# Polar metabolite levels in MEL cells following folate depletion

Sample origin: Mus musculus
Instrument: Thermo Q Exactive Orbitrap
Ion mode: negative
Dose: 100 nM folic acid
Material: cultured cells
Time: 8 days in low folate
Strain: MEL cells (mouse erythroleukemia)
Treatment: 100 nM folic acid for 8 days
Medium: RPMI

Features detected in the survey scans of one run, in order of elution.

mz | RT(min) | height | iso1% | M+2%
125.900 | 3.68 | 3.7e4 | - | -
154.015 | 3.68 | 3.4e4 | - | -
401.086 | 3.68 | 3.2e4 | - | -
184.062 | 3.68 | 3.2e4 | - | -
111.057 | 3.68 | 2.7e4 | - | -
159.067 | 3.70 | 1.1e5 | - | -
349.243 | 3.70 | 4.4e4 | - | -
129.015 | 3.70 | 4.3e4 | - | -
155.108 | 3.70 | 2.9e4 | - | -
167.072 | 3.70 | 2.7e4 | - | -
197.083 | 3.70 | 2.6e4 | - | -
170.102 | 3.70 | 2.4e4 | - | -
289.094 | 3.70 | 2.4e4 | - | -
206.950 | 3.73 | 4.4e4 | - | -
250.037 | 3.73 | 3.8e4 | - | -
297.918 | 3.73 | 2.7e4 | - | -
169.018 | 3.73 | 2.7e4 | - | -
297.172 | 3.73 | 2.6e4 | - | -
177.023 | 3.75 | 1.3e5 | - | -
191.083 | 3.75 | 1.1e5 | - | -
279.125 | 3.75 | 2.9e4 | - | -
128.045 | 3.75 | 2.7e4 | - | -
267.145 | 3.75 | 2.6e4 | - | -
81.046 | 3.75 | 2.6e4 | - | -
485.187 | 3.75 | 2.5e4 | - | -
239.079 | 3.78 | 5.6e4 | - | -
144.067 | 3.78 | 3.6e4 | - | -
132.057 | 3.78 | 2.8e4 | - | -
95.986 | 3.78 | 2.5e4 | - | -
96.978 | 3.80 | 4.4e5 | - | -
232.925 | 3.80 | 3.4e5 | - | -
166.052 | 3.80 | 1.5e5 | 15 | -
310.903 | 3.80 | 9.8e4 | - | -
233.925 | 3.80 | 5.5e4 | - | -
254.907 | 3.80 | 3.8e4 | - | -
234.922 | 3.80 | 3.6e4 | - | -
210.915 | 3.80 | 3.2e4 | - | -
252.074 | 3.80 | 2.7e4 | - | -
277.120 | 3.80 | 2.7e4 | - | -
107.037 | 3.80 | 2.6e4 | - | -
311.903 | 3.80 | 2.4e4 | - | -
370.870 | 3.83 | 8.7e4 | - | -
94.956 | 3.83 | 3.1e4 | - | -
281.177 | 3.85 | 2.6e4 | - | -
133.992 | 3.87 | 7.0e4 | - | -
272.126 | 3.87 | 5.1e4 | - | -
143.035 | 3.87 | 5.0e4 | - | -
127.040 | 3.87 | 3.6e4 | - | -
215.093 | 3.87 | 3.0e4 | - | -
959.027 | 3.87 | 2.8e4 | - | -
339.328 | 3.87 | 2.7e4 | - | -
499.202 | 3.87 | 2.5e4 | - | -
235.954 | 3.87 | 2.5e4 | - | -
237.150 | 3.87 | 2.4e4 | - | -
261.056 | 3.90 | 4.2e4 | - | -
165.093 | 3.90 | 2.8e4 | - | -
178.073 | 3.90 | 2.4e4 | - | -
185.010 | 3.92 | 1.1e5 | - | -
192.034 | 3.92 | 9.4e4 | - | -
244.906 | 3.92 | 6.4e4 | - | -
255.125 | 3.92 | 3.1e4 | - | -
228.932 | 3.95 | 7.2e4 | - | -
126.056 | 3.95 | 3.6e4 | - | -
323.170 | 3.95 | 3.1e4 | - | -
207.140 | 3.95 | 3.0e4 | - | -
151.013 | 3.95 | 2.8e4 | - | -
327.192 | 3.95 | 2.8e4 | - | -
462.193 | 3.97 | 5.8e4 | - | -
336.871 | 3.97 | 3.3e4 | - | -
314.888 | 3.97 | 2.7e4 | - | -
97.041 | 3.97 | 2.5e4 | - | -
257.925 | 4.00 | 3.9e4 | - | -
153.067 | 4.00 | 3.7e4 | - | -
254.699 | 4.00 | 3.5e4 | - | -
309.281 | 4.00 | 3.2e4 | - | -
150.002 | 4.00 | 2.6e4 | - | -
116.929 | 4.02 | 4.3e5 | - | -
194.940 | 4.02 | 1.4e5 | - | -
204.067 | 4.02 | 1.2e5 | - | -
320.897 | 4.02 | 6.1e4 | - | -
191.108 | 4.02 | 3.3e4 | - | -
139.052 | 4.02 | 3.2e4 | - | -
259.921 | 4.02 | 3.2e4 | - | -
162.024 | 4.02 | 3.1e4 | - | -
223.135 | 4.02 | 2.9e4 | - | -
148.953 | 4.02 | 2.8e4 | - | -
115.040 | 4.05 | 3.6e5 | - | -
152.535 | 4.05 | 4.9e4 | - | -
125.901 | 4.05 | 4.1e4 | - | -
260.929 | 4.05 | 2.9e4 | - | -
193.088 | 4.05 | 2.9e4 | - | -
111.045 | 4.05 | 2.4e4 | - | -
235.135 | 4.05 | 2.4e4 | - | -
187.109 | 4.07 | 5.5e4 | - | -
959.028 | 4.07 | 2.9e4 | - | -
220.047 | 4.07 | 2.5e4 | - | -
129.031 | 4.07 | 2.4e4 | - | -
245.031 | 4.09 | 1.8e5 | - | -
258.922 | 4.09 | 1.2e5 | - | -
323.151 | 4.09 | 2.8e4 | - | -
